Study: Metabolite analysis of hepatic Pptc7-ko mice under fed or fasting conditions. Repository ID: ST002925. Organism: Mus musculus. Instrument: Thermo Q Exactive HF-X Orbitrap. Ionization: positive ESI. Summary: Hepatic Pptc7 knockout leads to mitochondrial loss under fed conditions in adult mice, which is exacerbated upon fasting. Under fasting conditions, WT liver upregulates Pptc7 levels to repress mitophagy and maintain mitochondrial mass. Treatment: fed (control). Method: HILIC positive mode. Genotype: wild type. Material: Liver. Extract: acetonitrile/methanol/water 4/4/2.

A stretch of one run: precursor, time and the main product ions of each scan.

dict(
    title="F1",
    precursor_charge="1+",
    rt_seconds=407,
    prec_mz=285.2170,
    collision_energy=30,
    ions=[(156.102, 100.00), (285.217, 10.50), (240.232, 3.72)]
)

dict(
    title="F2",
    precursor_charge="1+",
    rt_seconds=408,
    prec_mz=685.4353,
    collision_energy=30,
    ions=[(685.436, 100.00), (670.415, 0.74)]
)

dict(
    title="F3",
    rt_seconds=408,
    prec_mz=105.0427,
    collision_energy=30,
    ions=[(102.737, 100.00), (95.694, 98.62), (86.263, 93.57), (91.241, 93.51), (50.483, 84.55), (76.202, 83.74), (58.926, 81.91), (95.392, 78.00)]
)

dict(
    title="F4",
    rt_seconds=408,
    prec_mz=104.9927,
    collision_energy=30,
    ions=[(60.082, 100.00), (85.887, 76.32), (73.970, 62.32), (83.076, 62.32), (53.022, 56.29)]
)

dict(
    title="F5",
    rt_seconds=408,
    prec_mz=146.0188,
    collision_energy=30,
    ions=[(86.097, 100.00), (127.851, 54.05), (110.060, 48.28), (70.053, 47.03), (82.929, 46.67), (122.970, 45.38)]
)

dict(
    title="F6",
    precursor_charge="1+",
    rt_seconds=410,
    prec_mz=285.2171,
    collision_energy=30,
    ions=[(156.102, 100.00), (285.217, 10.28)]
)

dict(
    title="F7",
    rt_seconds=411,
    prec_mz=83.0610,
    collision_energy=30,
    ions=[(83.061, 100.00), (56.050, 3.27)]
)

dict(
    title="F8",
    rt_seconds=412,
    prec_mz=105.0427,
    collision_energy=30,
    ions=[(97.097, 100.00), (50.959, 84.68), (52.971, 80.51)]
)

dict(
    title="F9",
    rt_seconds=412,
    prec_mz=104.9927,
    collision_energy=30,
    ions=[(91.276, 100.00), (67.474, 89.62), (65.662, 88.42), (78.159, 85.02), (100.446, 83.71), (72.698, 80.67), (50.793, 79.71), (58.259, 77.33), (66.818, 72.02), (71.154, 71.78), (74.815, 71.36), (52.360, 71.12), (68.863, 71.12), (64.175, 69.75)]
)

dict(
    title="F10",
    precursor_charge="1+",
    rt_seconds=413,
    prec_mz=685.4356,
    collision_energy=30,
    ions=[(685.436, 100.00), (670.411, 0.52)]
)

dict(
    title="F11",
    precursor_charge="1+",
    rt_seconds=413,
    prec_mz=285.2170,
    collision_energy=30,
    ions=[(156.102, 100.00), (285.217, 10.16)]
)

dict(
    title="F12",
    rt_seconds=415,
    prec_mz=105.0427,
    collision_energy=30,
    ions=[(61.085, 100.00), (60.081, 54.36), (60.085, 54.28), (102.068, 48.39)]
)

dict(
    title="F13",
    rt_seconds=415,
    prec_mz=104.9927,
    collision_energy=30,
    ions=[(61.085, 100.00), (60.082, 48.63), (87.039, 45.44), (52.004, 40.24)]
)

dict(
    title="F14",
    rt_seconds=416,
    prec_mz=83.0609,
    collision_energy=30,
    ions=[(83.061, 100.00), (56.050, 3.07)]
)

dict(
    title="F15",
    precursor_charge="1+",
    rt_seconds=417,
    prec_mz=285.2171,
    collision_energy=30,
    ions=[(156.102, 100.00), (285.217, 9.84)]
)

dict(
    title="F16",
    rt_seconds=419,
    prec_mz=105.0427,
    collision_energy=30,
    ions=[(61.085, 100.00), (93.898, 76.37), (87.106, 61.42), (85.888, 59.69)]
)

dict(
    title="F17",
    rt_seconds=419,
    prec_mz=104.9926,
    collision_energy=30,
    ions=[(61.085, 100.00), (60.081, 65.80), (75.895, 52.77), (94.086, 51.38), (60.983, 50.34), (88.945, 48.87)]
)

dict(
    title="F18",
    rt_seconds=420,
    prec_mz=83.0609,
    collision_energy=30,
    ions=[(83.061, 100.00), (56.050, 3.44)]
)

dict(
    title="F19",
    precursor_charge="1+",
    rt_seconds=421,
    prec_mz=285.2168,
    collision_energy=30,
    ions=[(156.102, 100.00), (285.217, 11.36)]
)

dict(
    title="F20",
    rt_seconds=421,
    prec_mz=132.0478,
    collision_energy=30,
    ions=[(72.045, 100.00), (132.048, 99.76)]
)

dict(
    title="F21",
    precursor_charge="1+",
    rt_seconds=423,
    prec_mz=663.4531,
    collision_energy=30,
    ions=[(495.266, 100.00), (439.203, 43.46), (551.328, 13.57), (383.140, 8.51)]
)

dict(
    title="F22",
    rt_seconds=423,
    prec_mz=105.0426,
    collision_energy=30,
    ions=[(79.055, 100.00), (61.085, 58.58)]
)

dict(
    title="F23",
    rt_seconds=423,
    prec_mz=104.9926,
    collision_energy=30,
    ions=[(103.055, 100.00), (82.976, 93.02), (79.055, 92.69), (60.081, 86.11)]
)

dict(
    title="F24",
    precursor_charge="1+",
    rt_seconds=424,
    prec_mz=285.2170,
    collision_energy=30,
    ions=[(156.102, 100.00), (285.217, 10.56)]
)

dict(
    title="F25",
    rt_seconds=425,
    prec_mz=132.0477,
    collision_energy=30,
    ions=[(132.048, 100.00), (72.045, 96.29)]
)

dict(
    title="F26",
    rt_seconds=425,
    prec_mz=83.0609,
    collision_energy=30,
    ions=[(83.061, 100.00), (56.050, 2.72), (55.055, 1.20)]
)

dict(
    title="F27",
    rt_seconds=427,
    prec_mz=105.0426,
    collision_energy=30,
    ions=[(79.055, 100.00), (61.085, 79.22), (103.055, 68.38), (60.081, 52.04), (84.094, 50.75), (62.929, 44.61)]
)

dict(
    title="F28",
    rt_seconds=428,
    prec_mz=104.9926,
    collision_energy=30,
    ions=[(61.085, 100.00), (103.055, 84.43), (95.050, 82.34), (60.081, 69.36), (82.113, 62.94), (79.055, 61.79)]
)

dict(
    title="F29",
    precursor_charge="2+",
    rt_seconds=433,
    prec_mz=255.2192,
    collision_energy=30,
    ions=[(356.280, 100.00), (72.081, 95.17), (255.219, 46.24), (123.117, 33.72), (357.283, 11.16), (81.071, 10.86), (478.389, 8.26), (98.097, 5.71), (154.159, 3.04)]
)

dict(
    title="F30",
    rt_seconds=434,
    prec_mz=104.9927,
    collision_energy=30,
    ions=[(60.081, 100.00), (61.085, 76.41), (61.011, 75.28), (74.083, 55.63), (66.004, 49.15), (60.022, 47.36), (67.986, 42.68)]
)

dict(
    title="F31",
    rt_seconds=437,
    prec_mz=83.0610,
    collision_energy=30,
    ions=[(83.061, 100.00), (55.055, 3.86), (56.050, 3.60), (56.001, 0.54)]
)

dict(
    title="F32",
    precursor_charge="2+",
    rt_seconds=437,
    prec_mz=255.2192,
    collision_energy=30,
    ions=[(356.280, 100.00), (72.081, 86.38), (255.219, 53.71), (123.117, 32.42), (357.283, 11.66), (478.389, 9.16), (81.071, 9.05), (98.097, 5.13)]
)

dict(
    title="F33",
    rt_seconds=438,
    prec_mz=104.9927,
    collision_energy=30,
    ions=[(61.085, 100.00), (60.082, 69.86), (61.011, 64.17), (95.064, 37.10)]
)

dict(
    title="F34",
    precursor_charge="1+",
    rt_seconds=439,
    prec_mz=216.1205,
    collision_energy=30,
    ions=[(216.121, 100.00), (216.232, 0.71)]
)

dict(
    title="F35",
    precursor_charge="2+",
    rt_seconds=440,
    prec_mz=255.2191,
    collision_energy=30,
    ions=[(356.280, 100.00), (72.081, 97.27), (255.219, 54.15), (123.117, 32.84), (357.283, 12.63), (81.070, 10.50), (478.389, 8.80), (98.097, 6.34), (154.159, 3.27)]
)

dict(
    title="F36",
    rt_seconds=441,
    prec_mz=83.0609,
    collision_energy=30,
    ions=[(83.061, 100.00), (55.055, 6.49), (56.050, 5.04), (66.043, 1.41), (72.982, 1.39), (53.076, 1.28)]
)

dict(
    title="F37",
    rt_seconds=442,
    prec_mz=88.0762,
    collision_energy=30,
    ions=[(88.076, 100.00), (59.050, 85.69), (70.066, 15.31), (59.947, 10.57), (61.056, 10.23)]
)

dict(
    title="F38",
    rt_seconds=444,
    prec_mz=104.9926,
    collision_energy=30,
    ions=[(61.085, 100.00), (52.083, 88.45)]
)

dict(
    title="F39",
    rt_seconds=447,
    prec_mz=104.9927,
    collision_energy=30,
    ions=[(61.085, 100.00), (87.084, 87.04), (60.081, 82.98)]
)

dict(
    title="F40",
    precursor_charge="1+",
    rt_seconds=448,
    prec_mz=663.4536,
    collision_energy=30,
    ions=[(495.266, 100.00), (439.203, 43.29), (551.329, 13.79), (383.141, 8.55)]
)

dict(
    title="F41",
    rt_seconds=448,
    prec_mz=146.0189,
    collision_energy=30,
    ions=[(51.589, 100.00), (51.313, 98.24), (107.279, 97.22), (126.961, 94.97), (110.474, 94.48), (95.208, 83.69), (53.619, 81.40), (52.686, 79.54), (113.748, 79.49), (91.048, 79.44), (57.710, 77.29)]
)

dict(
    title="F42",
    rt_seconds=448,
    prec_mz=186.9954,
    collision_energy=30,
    ions=[(104.993, 100.00)]
)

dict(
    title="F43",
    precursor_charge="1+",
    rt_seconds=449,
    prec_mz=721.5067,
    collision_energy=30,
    ions=[(59.061, 100.00), (184.073, 8.97)]
)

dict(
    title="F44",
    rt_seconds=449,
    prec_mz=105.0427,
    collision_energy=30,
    ions=[(60.082, 100.00), (50.075, 85.59), (68.893, 65.29)]
)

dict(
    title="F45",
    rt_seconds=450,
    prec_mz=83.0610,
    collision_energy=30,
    ions=[(83.061, 100.00), (55.055, 6.40), (56.050, 3.97)]
)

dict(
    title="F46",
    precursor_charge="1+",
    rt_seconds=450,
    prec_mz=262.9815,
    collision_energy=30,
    ions=[(104.993, 100.00)]
)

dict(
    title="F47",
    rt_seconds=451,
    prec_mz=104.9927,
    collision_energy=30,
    ions=[(53.928, 100.00), (86.967, 96.29), (60.081, 89.61), (74.086, 86.35)]
)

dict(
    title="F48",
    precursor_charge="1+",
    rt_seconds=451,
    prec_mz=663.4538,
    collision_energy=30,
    ions=[(495.266, 100.00), (439.203, 43.33), (551.328, 13.81), (383.140, 8.30), (57.071, 3.01)]
)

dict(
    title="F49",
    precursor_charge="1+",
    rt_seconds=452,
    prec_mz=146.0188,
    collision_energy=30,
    ions=[(87.045, 100.00), (104.071, 71.09), (137.170, 49.88), (95.981, 49.63), (84.057, 48.68)]
)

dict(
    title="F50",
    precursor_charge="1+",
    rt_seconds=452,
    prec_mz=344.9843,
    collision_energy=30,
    ions=[(104.993, 100.00), (262.982, 17.46), (180.978, 3.68)]
)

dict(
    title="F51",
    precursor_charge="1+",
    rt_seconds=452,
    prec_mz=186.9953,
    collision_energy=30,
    ions=[(104.993, 100.00)]
)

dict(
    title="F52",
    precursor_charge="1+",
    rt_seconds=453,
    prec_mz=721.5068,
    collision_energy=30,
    ions=[(59.061, 100.00)]
)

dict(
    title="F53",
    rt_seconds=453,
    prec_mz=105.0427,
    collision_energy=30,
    ions=[(61.085, 100.00), (60.081, 64.20), (77.969, 47.14)]
)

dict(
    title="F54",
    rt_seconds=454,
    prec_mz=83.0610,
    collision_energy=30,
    ions=[(83.061, 100.00), (56.050, 4.08), (55.055, 1.15), (65.004, 0.65)]
)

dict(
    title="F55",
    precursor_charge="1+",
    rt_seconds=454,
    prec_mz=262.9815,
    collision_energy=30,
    ions=[(104.993, 100.00)]
)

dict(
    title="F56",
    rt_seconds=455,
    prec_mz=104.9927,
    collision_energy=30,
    ions=[(104.993, 100.00), (60.082, 60.48), (88.006, 58.23), (65.899, 55.54), (60.993, 52.42)]
)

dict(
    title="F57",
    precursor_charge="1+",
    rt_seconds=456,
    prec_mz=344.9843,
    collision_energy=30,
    ions=[(104.993, 100.00), (262.981, 19.52), (180.978, 3.36)]
)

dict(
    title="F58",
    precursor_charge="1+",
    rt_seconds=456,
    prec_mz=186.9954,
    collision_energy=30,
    ions=[(104.993, 100.00)]
)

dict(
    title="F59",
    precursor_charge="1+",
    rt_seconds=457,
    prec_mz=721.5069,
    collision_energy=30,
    ions=[(59.061, 100.00)]
)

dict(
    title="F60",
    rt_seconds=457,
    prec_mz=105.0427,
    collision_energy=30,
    ions=[(60.082, 100.00), (53.897, 53.92), (69.024, 51.88)]
)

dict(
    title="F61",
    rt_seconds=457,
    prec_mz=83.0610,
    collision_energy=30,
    ions=[(83.061, 100.00), (56.050, 3.41), (55.030, 0.84), (55.055, 0.70), (53.084, 0.54)]
)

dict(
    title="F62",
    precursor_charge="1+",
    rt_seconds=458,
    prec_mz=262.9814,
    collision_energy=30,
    ions=[(104.993, 100.00)]
)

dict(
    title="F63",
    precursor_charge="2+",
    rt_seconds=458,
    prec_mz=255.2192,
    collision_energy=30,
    ions=[(72.081, 100.00), (356.280, 99.71), (255.219, 51.27), (123.117, 35.16), (357.283, 11.16), (81.070, 10.62), (478.389, 8.26), (98.097, 5.67)]
)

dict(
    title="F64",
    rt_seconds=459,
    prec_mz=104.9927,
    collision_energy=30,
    ions=[(60.081, 100.00), (54.845, 78.61), (79.370, 75.50), (88.096, 74.73), (62.459, 73.23), (75.136, 72.24), (98.483, 71.98), (99.512, 71.00), (84.531, 70.95), (102.273, 70.38), (73.547, 67.53)]
)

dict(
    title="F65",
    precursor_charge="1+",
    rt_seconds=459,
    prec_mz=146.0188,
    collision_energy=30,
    ions=[(87.045, 100.00), (102.322, 74.12), (71.924, 54.93), (105.604, 49.07), (68.668, 46.78), (141.602, 46.00), (53.232, 45.63)]
)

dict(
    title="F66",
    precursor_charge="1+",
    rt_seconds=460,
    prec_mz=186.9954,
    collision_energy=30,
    ions=[(104.993, 100.00)]
)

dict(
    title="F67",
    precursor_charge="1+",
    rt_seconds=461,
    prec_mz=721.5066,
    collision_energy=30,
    ions=[(59.061, 100.00)]
)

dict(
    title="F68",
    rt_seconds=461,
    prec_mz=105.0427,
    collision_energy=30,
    ions=[(61.085, 100.00), (85.887, 51.91), (94.065, 51.32)]
)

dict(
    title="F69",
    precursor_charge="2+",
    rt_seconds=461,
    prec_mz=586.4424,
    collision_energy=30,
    ions=[(255.219, 100.00), (356.280, 26.22), (255.721, 16.56), (123.117, 4.85)]
)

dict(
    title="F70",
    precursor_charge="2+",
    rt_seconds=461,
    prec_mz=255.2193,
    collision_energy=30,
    ions=[(356.280, 100.00), (72.082, 90.97), (255.219, 45.46), (123.117, 31.45), (357.283, 10.63), (81.071, 9.22), (478.389, 8.72), (98.097, 5.12)]
)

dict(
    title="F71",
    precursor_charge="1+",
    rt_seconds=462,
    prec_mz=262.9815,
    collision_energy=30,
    ions=[(104.993, 100.00)]
)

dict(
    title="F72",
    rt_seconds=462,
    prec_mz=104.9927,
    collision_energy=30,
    ions=[(52.665, 100.00), (85.887, 99.33), (79.677, 90.05), (63.892, 85.79), (77.260, 84.16)]
)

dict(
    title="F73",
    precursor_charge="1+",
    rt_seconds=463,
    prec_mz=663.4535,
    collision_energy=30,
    ions=[(495.266, 100.00), (439.203, 43.65), (551.329, 13.27), (383.141, 8.51)]
)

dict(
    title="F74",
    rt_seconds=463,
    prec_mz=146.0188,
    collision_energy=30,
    ions=[(95.692, 100.00), (81.267, 69.04), (101.475, 68.99), (73.351, 65.92), (62.798, 62.45), (67.847, 59.96), (133.661, 58.15), (87.045, 58.06), (90.196, 55.86), (56.156, 53.81)]
)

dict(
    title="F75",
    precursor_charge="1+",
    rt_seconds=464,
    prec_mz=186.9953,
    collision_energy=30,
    ions=[(104.993, 100.00)]
)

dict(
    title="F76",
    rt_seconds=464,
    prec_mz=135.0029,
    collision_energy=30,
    ions=[(135.003, 100.00), (87.100, 35.96), (62.982, 8.73), (89.120, 7.59), (72.042, 7.39)]
)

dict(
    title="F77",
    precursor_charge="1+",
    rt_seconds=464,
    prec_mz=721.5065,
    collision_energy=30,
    ions=[(59.061, 100.00)]
)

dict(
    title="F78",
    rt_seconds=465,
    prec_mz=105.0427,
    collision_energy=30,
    ions=[(83.039, 100.00), (87.886, 93.44), (61.085, 93.20)]
)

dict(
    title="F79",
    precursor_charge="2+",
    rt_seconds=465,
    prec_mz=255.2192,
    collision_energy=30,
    ions=[(72.081, 100.00), (356.280, 91.50), (255.219, 46.80), (123.117, 33.15), (357.283, 10.20), (81.070, 9.70), (478.389, 8.75), (98.097, 5.84)]
)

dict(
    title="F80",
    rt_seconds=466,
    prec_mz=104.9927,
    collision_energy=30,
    ions=[(61.085, 100.00), (56.756, 40.69), (65.661, 39.93), (61.768, 37.54), (75.833, 36.69)]
)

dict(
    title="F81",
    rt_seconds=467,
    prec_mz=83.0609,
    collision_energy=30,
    ions=[(83.061, 100.00), (56.050, 3.08), (55.055, 1.18)]
)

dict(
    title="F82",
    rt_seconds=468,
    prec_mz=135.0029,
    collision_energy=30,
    ions=[(135.003, 100.00), (87.100, 20.35), (103.055, 9.50), (105.134, 8.40), (129.830, 8.40)]
)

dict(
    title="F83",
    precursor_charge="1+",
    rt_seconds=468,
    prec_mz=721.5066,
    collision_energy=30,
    ions=[(59.061, 100.00)]
)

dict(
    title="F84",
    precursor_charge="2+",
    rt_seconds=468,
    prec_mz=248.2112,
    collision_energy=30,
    ions=[(356.279, 100.00), (72.081, 80.66), (58.066, 77.05), (342.264, 66.89), (248.211, 65.04), (123.117, 60.01), (81.070, 19.52), (140.143, 10.30), (357.283, 9.87), (343.267, 6.41), (98.097, 5.08), (84.081, 4.57), (464.374, 4.56), (478.390, 4.25)]
)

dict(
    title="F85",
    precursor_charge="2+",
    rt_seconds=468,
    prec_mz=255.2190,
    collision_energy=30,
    ions=[(356.279, 100.00), (72.081, 96.39), (255.219, 45.95), (123.117, 32.84), (357.283, 12.09), (81.070, 11.18), (478.389, 8.84), (98.097, 5.70), (154.159, 3.07)]
)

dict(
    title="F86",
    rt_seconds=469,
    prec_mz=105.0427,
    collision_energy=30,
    ions=[(61.085, 100.00), (60.081, 86.12), (70.977, 25.16)]
)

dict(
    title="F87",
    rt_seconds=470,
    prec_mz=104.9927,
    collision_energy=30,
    ions=[(61.085, 100.00), (60.082, 60.33)]
)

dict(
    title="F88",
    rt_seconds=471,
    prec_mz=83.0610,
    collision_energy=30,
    ions=[(83.061, 100.00), (56.050, 4.09), (55.055, 0.64), (55.030, 0.58)]
)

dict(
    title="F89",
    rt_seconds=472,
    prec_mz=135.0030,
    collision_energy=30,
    ions=[(135.003, 100.00), (87.100, 21.69), (62.982, 12.79), (98.127, 10.06)]
)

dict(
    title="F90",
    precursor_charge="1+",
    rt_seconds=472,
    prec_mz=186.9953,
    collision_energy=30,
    ions=[(104.993, 100.00)]
)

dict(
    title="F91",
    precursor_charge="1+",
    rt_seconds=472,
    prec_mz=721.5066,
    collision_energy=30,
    ions=[(59.061, 100.00)]
)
